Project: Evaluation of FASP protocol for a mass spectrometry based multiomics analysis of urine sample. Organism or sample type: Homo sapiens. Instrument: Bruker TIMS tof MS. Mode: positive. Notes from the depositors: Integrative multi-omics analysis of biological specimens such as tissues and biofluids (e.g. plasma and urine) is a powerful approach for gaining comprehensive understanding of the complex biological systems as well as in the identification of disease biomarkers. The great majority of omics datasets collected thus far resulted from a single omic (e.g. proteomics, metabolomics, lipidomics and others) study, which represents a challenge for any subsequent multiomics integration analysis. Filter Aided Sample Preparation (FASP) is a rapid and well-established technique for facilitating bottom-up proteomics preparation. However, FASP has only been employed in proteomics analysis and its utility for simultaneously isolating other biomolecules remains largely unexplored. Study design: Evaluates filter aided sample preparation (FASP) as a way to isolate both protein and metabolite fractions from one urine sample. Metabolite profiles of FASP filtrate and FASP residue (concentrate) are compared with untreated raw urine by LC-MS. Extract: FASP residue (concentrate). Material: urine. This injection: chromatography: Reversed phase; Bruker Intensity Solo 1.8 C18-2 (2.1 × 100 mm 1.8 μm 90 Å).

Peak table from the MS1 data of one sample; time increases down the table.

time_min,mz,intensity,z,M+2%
4.92,629.9544,2.7e3,3,-
4.92,565.2694,2.6e3,1,-
4.92,341.0719,2.2e3,-,-
4.93,359.0822,9.4e3,1,-
4.93,639.8905,8.2e3,-,-
4.93,606.9029,7.3e3,3,-
4.93,640.0913,6.3e3,-,-
4.93,513.7399,5.2e3,-,-
4.93,640.2916,4.3e3,-,-
4.93,645.6338,4.2e3,3,-
4.93,447.1226,2.7e3,-,-
4.93,455.4294,2.3e3,2,-
4.93,270.1078,2.2e3,-,-
4.94,223.1048,9.2e3,1,-
4.94,380.1110,3.9e3,-,-
4.94,69.0445,3.7e3,-,-
4.94,361.1017,3.6e3,-,-
4.94,610.2810,3.1e3,1,-
4.94,67.0290,2.8e3,-,-
4.94,541.1255,2.5e3,-,-
4.94,268.1650,2.3e3,-,-
4.95,349.0993,8.4e3,1,-
4.95,333.1041,8.1e3,1,-
4.95,436.1846,8.1e3,1,-
4.95,204.0860,7.3e3,1,39
4.95,150.0291,3.8e3,-,-
4.95,224.0910,3.1e3,-,-
4.95,144.0650,3.0e3,-,-
4.95,744.6637,2.9e3,3,-
4.95,262.1277,2.2e3,-,-
4.96,130.0492,5.9e3,-,-
4.96,262.1639,5.8e3,-,-
4.96,220.0628,4.2e3,-,-
4.96,183.1123,4.0e3,-,-
4.96,55.0288,3.0e3,-,-
4.96,515.1474,2.7e3,-,-
4.96,433.1435,2.7e3,-,-
4.96,531.1434,2.7e3,-,-
4.97,626.6267,4.7e3,3,-
4.97,199.0817,3.7e3,-,-
